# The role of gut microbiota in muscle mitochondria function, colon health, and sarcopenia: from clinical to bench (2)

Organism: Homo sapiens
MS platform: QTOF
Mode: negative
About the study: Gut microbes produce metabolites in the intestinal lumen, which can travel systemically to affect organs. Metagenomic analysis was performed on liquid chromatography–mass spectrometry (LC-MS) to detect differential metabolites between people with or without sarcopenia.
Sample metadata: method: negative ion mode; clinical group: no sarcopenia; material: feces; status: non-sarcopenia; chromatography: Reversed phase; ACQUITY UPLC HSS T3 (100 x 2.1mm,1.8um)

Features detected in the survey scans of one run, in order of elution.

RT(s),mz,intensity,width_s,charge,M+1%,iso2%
5,656.882,4.1e2,35,-,-,-
13,103.977,3.2e2,9,-,-,-
16,605.884,2.8e2,3,-,-,-
18,264.933,3.3e2,6,-,-,-
23,605.886,3.0e2,6,-,-,-
26,155.977,2.9e2,3,-,-,-
34,628.871,3.3e2,14,-,-,-
36,447.916,2.4e2,3,-,-,-
39,605.885,4.0e2,6,-,-,-
41,207.968,8.9e2,2,-,-,-
41,441.014,7.4e2,2,-,-,-
41,286.003,6.9e2,2,-,-,-
41,61.989,1.7e3,4,-,-,-
41,538.990,1.2e3,3,1,42,46
41,447.033,9.8e2,2,-,-,-
41,287.109,9.8e2,6,-,-,-
41,481.957,7.9e2,2,-,-,-
41,162.940,5.6e2,3,-,-,-
41,194.989,3.8e2,2,-,-,-
41,161.010,3.3e2,3,-,-,-
42,402.999,1.0e3,2,-,-,-
42,560.984,9.0e2,3,-,-,-
42,497.931,4.8e2,2,-,-,-
42,399.954,3.8e2,2,-,-,-
42,159.966,1.5e3,3,-,-,-
42,516.950,1.3e3,2,-,-,-
42,227.101,1.2e3,4,-,-,-
42,576.958,1.1e3,3,-,-,-
42,532.923,1.0e3,2,-,-,-
42,243.075,9.5e2,3,-,-,-
42,305.023,8.7e2,3,-,-,-
42,254.967,8.2e2,2,-,-,-
42,658.961,5.9e2,2,-,-,-
42,500.975,5.9e2,2,-,-,-
42,436.945,5.7e2,2,-,-,-
42,592.933,5.1e2,2,-,-,-
42,578.958,4.0e2,2,-,-,-
43,314.896,1.5e3,2,-,-,-
43,450.921,1.2e3,2,-,-,-
43,412.873,8.3e2,2,-,-,-
43,98.957,1.4e3,2,-,-,-
43,216.918,1.4e3,2,-,-,-
43,330.870,1.3e3,2,-,-,-
43,276.928,8.8e2,2,-,-,-
43,232.892,6.5e2,2,-,-,-
43,134.961,4.7e2,4,-,-,-
43,180.948,3.9e2,3,-,-,-
44,214.020,5.8e2,3,-,-,-
44,385.087,4.0e2,5,-,-,-
44,132.947,1.2e3,4,-,-,-
45,108.903,1.7e3,2,-,-,-
45,213.008,1.5e3,1,-,-,-
45,110.900,1.4e3,2,-,-,-
45,94.926,1.4e3,2,-,-,-
45,197.013,9.6e2,2,-,-,-
45,155.002,8.1e2,2,-,-,-
45,195.051,7.6e2,2,-,-,-
45,175.025,7.1e2,2,-,-,-
45,308.098,6.4e2,2,-,-,-
45,176.057,6.4e2,3,-,-,-
45,245.042,5.3e2,2,-,-,-
45,241.001,5.0e2,2,-,-,-
45,387.061,4.9e2,2,-,-,-
45,175.072,4.8e2,2,-,-,-
45,257.934,8.6e2,2,-,-,-
45,241.961,7.7e2,2,-,-,-
45,274.958,3.8e2,2,-,-,-
45,194.952,3.6e2,3,-,-,-
46,174.088,1.5e3,6,-,-,-
46,145.062,1.3e3,7,-,-,-
46,118.970,7.3e2,6,-,-,-
46,262.074,6.9e2,3,-,-,-
46,257.033,5.8e2,4,-,-,-
46,301.975,5.4e2,6,-,-,-
46,139.007,4.4e2,2,-,-,-
46,326.013,1.1e3,2,-,-,-
46,170.044,6.3e2,8,-,-,-
46,423.991,5.9e2,2,-,-,-
47,281.978,1.5e3,3,-,-,-
47,266.004,1.2e3,5,-,-,-
47,218.040,8.2e2,4,-,-,-
47,379.954,5.5e2,2,-,-,-
47,402.998,5.3e2,2,-,-,-
47,363.981,5.2e2,2,-,-,-
47,256.091,5.1e2,5,-,-,-
47,241.081,4.5e2,2,-,-,-
47,236.992,4.5e2,3,-,-,-
47,560.984,4.4e2,2,-,-,-
47,461.958,4.2e2,2,-,-,-
47,322.114,3.8e2,8,-,-,-
47,173.014,3.5e2,2,-,-,-
47,254.968,1.5e3,2,-,-,-
47,576.959,1.2e3,2,-,-,-
47,516.950,1.2e3,2,-,-,-
47,548.897,9.9e2,2,-,-,-
47,436.945,8.6e2,2,-,-,-
47,592.933,8.2e2,2,-,-,-
47,614.926,7.7e2,2,-,-,-
47,187.010,4.7e2,2,-,-,-
47,712.903,4.4e2,2,-,-,-
